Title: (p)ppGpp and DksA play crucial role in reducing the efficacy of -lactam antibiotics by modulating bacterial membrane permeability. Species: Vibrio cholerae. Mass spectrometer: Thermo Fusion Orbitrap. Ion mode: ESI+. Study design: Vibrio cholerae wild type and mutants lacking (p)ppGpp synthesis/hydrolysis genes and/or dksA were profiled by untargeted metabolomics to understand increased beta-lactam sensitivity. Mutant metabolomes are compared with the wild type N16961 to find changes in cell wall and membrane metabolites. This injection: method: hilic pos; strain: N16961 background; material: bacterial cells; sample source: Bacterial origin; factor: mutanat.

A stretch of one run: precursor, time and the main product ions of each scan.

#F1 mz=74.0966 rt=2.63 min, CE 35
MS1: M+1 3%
Mass  Relative intensity
74.097  100.0
56.050  7.5
50.769  5.8

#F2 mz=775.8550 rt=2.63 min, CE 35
Mass  Relative intensity
241.830  100.0
186.829  98.0
239.833  84.5
188.826  79.2
400.840  56.0
402.837  49.3
243.827  36.3
347.836  34.0
294.833  28.5
349.833  23.2
292.837  22.9
190.825  22.3
345.840  19.7
112.896  16.9
398.842  16.3
646.503  14.6
404.832  14.3
408.155  14.2
505.177  14.1
82.954  13.8
296.830  13.1
73.986  12.7
75.882  12.2
193.065  11.2

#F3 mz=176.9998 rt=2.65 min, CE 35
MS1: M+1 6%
Mass  Relative intensity
136.062  100.0
57.073  83.5
93.932  73.8
61.037  73.2

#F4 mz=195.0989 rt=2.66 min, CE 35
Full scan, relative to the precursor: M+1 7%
Mass  Relative intensity
59.061  100.0
173.549  2.4

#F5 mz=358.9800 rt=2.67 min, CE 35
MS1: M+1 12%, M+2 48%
Mass  Relative intensity
116.053  100.0
88.022  52.4
358.982  44.9
114.893  17.3
229.974  14.6
149.996  11.8
59.991  11.7
112.896  9.2
72.081  9.1
312.261  8.1
149.977  7.6
77.070  7.3

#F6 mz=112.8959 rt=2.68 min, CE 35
Mass  Relative intensity
112.896  100.0
64.960  31.7
103.863  30.6
54.995  24.2

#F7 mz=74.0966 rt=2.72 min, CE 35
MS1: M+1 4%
Mass  Relative intensity
74.097  100.0
58.009  8.6
67.986  8.3
65.134  7.5
66.608  6.5

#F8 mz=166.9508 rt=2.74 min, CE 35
Mass  Relative intensity
128.228  100.0
52.389  93.3
162.732  91.4
159.349  84.7
89.302  84.4
51.727  83.8
60.220  83.0
78.549  80.4
73.135  80.0
119.167  78.2
65.060  76.3
161.722  75.2
104.610  73.6
87.250  70.8

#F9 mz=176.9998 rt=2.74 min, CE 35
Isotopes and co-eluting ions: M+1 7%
Mass  Relative intensity
143.437  100.0
81.050  94.6
91.548  87.8
51.679  87.6
82.243  77.3
98.346  76.5

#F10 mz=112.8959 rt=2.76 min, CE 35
Mass  Relative intensity
112.896  100.0
76.725  37.3
103.367  36.0
68.763  36.0
62.571  34.0
66.127  33.8
62.740  33.2
55.382  33.1
68.653  30.4

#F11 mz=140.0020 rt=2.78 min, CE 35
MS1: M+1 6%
Mass  Relative intensity
69.034  100.0
77.368  58.4
130.902  58.3
105.495  56.9
53.474  56.3
62.677  51.7
133.641  51.6

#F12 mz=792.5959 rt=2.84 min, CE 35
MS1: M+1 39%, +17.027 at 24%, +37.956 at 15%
Mass  Relative intensity
260.761  100.0
792.599  97.7
114.092  85.7
322.251  53.5
350.859  44.9
306.882  41.8
165.861  41.7
68.096  38.7
423.829  38.3
296.753  38.1
60.916  37.1
114.970  36.3
136.913  35.5
101.057  35.2

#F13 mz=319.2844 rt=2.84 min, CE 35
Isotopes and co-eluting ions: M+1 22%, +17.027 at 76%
Mass  Relative intensity
112.896  100.0
149.993  18.3
149.979  17.8
59.049  15.2
99.010  14.2
54.977  13.2
97.929  12.8
65.018  12.2
59.043  12.2
110.896  11.4

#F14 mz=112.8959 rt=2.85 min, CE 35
Mass  Relative intensity
112.896  100.0
63.615  45.3
54.260  34.9
52.480  30.8
66.133  27.2

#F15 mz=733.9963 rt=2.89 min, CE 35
Mass  Relative intensity
112.896  100.0
512.192  85.9
216.190  79.7
219.185  72.7
220.860  71.9
360.978  64.6

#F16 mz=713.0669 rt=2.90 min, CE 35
Mass  Relative intensity
112.896  100.0
471.509  82.7
185.162  75.3
227.998  73.6
201.113  67.6
94.112  65.2

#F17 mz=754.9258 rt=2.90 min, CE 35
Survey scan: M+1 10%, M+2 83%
Mass  Relative intensity
381.908  100.0
379.911  81.8
326.907  78.4
129.923  73.3
328.905  62.3
112.896  58.1
220.900  50.3
444.023  37.1
731.413  36.6
54.983  36.4
399.829  36.3
363.817  36.2
671.618  35.9
57.930  35.7
62.980  33.3
143.987  32.6

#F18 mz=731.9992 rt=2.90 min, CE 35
Mass  Relative intensity
112.896  100.0
617.206  73.3
306.822  53.8
360.391  53.5
114.894  51.9
486.790  50.2
86.874  46.3
537.665  45.4
298.688  44.5
50.909  38.1

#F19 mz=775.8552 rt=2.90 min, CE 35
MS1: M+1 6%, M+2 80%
Mass  Relative intensity
241.829  100.0
186.829  88.9
188.826  74.3
239.832  67.8
347.837  29.5
400.839  29.2
722.496  28.9
384.132  27.1
294.835  26.7
661.850  23.9
576.638  22.7
112.896  22.7
346.962  22.5
243.743  22.2
131.989  22.0
499.908  21.5
290.895  21.4

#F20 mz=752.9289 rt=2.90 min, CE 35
Mass  Relative intensity
112.896  100.0
129.923  81.2
379.911  73.8
326.908  72.3
149.973  42.8
324.911  40.3
218.903  39.0
377.911  33.3
149.980  32.2
271.908  32.1
381.909  31.6
422.670  31.5
150.002  30.3
190.061  30.1
293.189  29.4
641.777  28.2
114.893  27.7
149.967  27.3
149.995  27.2
232.055  27.2
571.471  26.7
253.984  26.3
178.859  26.0

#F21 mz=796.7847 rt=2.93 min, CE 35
Mass  Relative intensity
262.759  100.0
260.762  79.6
421.770  31.7
423.767  24.9
370.765  23.3
112.896  22.2
264.754  21.8
368.766  21.3
697.997  19.8
315.762  19.4
313.766  17.6
270.228  16.7
167.040  16.2
122.864  15.4
145.038  15.0
310.296  14.6
64.051  14.2

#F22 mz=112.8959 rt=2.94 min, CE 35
Mass  Relative intensity
112.896  100.0
95.024  93.3

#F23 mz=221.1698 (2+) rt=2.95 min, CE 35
Mass  Relative intensity
102.092  100.0
58.066  85.6
221.171  58.1
123.117  54.6
258.171  39.1
81.070  35.9
62.060  16.5
98.976  15.4
84.081  14.7
95.086  10.4
380.283  9.2
302.197  9.1
124.120  7.5
174.607  7.1
97.881  6.7
89.612  6.6
80.948  6.6
86.806  6.5
204.773  6.4
61.615  6.4
146.428  6.4
247.747  6.4
142.520  6.3
294.351  6.3
53.148  6.0
97.816  5.9

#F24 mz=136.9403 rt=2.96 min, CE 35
Mass  Relative intensity
119.036  100.0
110.035  65.0
74.903  34.1
92.998  31.3
91.962  30.9

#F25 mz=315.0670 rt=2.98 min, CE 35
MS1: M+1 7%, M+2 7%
Mass  Relative intensity
315.068  100.0
173.859  25.5
68.979  23.8
85.965  20.4

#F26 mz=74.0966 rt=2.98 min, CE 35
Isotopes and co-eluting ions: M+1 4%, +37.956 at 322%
Mass  Relative intensity
74.097  100.0
69.175  6.0

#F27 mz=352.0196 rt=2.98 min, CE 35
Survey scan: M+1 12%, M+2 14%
Mass  Relative intensity
352.021  100.0
213.884  10.9
192.862  9.9
341.722  9.3
207.118  9.3
286.765  8.6
53.061  8.4
266.235  8.3
243.269  8.2
95.982  7.7
59.000  7.7
173.785  7.4

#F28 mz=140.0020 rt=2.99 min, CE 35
Mass  Relative intensity
69.034  100.0
87.237  70.4
79.141  61.8
121.327  60.3
52.471  59.8
116.435  58.3
58.456  57.9
112.618  57.7
50.366  56.0
50.777  55.6
60.899  54.8
123.875  54.6
50.832  53.0

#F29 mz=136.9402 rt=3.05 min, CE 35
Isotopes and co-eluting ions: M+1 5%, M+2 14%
Mass  Relative intensity
119.036  100.0
74.059  98.1
128.165  95.2
58.040  94.5
51.006  87.7
53.927  80.9
69.936  79.0
90.967  77.3

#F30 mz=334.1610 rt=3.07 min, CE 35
Mass  Relative intensity
112.896  100.0
59.061  14.8
238.049  7.9
66.004  7.4
302.671  7.3
179.034  7.1
78.067  6.6

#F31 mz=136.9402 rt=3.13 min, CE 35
Mass  Relative intensity
119.036  100.0
81.070  82.3
82.046  69.7
52.996  67.4

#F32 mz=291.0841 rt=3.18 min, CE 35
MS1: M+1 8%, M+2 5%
Mass  Relative intensity
291.085  100.0
57.034  68.9
203.202  29.1
98.974  27.2
174.014  26.4

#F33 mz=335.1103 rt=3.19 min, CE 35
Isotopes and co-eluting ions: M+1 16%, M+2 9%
Mass  Relative intensity
112.896  100.0
335.113  40.8
164.936  18.1
222.826  14.8
70.079  14.3
201.240  13.1
240.273  12.8

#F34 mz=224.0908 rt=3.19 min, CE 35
Mass  Relative intensity
112.051  100.0
113.054  69.2
113.048  15.4
95.024  3.0

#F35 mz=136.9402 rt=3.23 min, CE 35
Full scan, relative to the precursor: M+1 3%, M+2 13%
Mass  Relative intensity
119.036  100.0
81.070  81.6
64.892  64.0
82.101  60.6

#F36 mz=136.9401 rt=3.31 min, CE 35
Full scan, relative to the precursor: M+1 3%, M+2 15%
Mass  Relative intensity
119.036  100.0
113.069  54.4
54.941  53.9
105.878  52.1

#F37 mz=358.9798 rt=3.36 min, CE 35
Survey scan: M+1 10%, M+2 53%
Mass  Relative intensity
116.053  100.0
358.982  67.7
88.022  54.0
72.081  30.1
229.974  18.3
112.896  16.2
208.236  12.8
111.023  11.9
249.069  11.0
119.880  10.4

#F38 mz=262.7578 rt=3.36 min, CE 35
Mass  Relative intensity
112.896  100.0
114.894  49.6
59.049  20.3
198.053  6.8
155.179  6.4
130.910  6.0

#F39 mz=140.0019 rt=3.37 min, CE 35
Mass  Relative intensity
121.040  100.0
111.148  95.3
93.045  94.3
101.877  93.8
106.923  93.6
69.034  90.9

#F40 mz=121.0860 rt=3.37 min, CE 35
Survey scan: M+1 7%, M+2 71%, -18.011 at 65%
Mass  Relative intensity
80.050  100.0
68.370  55.9
83.905  53.6
73.326  52.2
109.153  51.0
57.589  46.7

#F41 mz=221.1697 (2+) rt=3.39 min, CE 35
Mass  Relative intensity
102.092  100.0
123.117  89.8
81.070  65.4
58.065  62.4
258.171  58.5
302.197  47.2
173.548  42.3
98.976  32.5
84.081  23.3
95.086  23.2
139.615  21.4
248.348  21.3
302.391  21.1
98.088  20.9
225.111  20.9
234.806  20.7
75.162  20.6
83.019  20.2
247.199  19.8
173.685  19.6
182.792  19.6
73.098  19.3
68.018  19.2
109.427  19.1
66.629  18.7
50.789  18.6
52.284  18.6

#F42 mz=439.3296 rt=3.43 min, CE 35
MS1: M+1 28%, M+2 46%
Mass  Relative intensity
202.181  100.0
102.092  12.8
112.896  7.8
114.894  7.0
62.060  3.8
290.202  3.3
427.443  3.3
307.045  3.2
102.009  2.5

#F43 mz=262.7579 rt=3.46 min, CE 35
Mass  Relative intensity
112.896  100.0
114.894  49.9
59.049  25.8
105.922  7.4
137.924  7.0
103.993  6.7

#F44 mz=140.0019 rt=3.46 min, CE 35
Mass  Relative intensity
69.034  100.0
122.149  72.4
121.996  71.2
100.039  69.7
50.913  67.3
125.878  63.7

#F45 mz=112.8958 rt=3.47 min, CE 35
Mass  Relative intensity
112.896  100.0
95.024  37.8

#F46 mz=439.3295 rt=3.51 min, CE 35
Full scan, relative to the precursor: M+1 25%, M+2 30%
Mass  Relative intensity
202.181  100.0
102.092  12.2
62.060  4.7
112.896  2.3

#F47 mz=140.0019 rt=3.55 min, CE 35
Mass  Relative intensity
60.619  100.0
94.630  99.4
51.352  97.4
124.214  94.8
89.176  93.8
69.143  93.7
95.882  92.7
79.248  91.7
96.488  91.0
52.439  86.0

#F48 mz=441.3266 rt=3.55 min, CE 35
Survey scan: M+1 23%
Mass  Relative intensity
202.181  100.0
102.092  15.5
112.896  11.6
137.824  7.6
57.048  7.0
110.957  6.9
117.971  6.3
50.028  6.3

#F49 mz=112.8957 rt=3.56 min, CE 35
Mass  Relative intensity
112.896  100.0
50.987  34.5

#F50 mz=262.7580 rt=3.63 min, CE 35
Mass  Relative intensity
112.896  100.0
114.893  39.9
59.049  24.6
245.136  7.3
130.852  7.3
60.053  6.6

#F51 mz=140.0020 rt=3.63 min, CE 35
Mass  Relative intensity
69.034  100.0
75.099  86.7
56.047  85.1
75.916  73.5
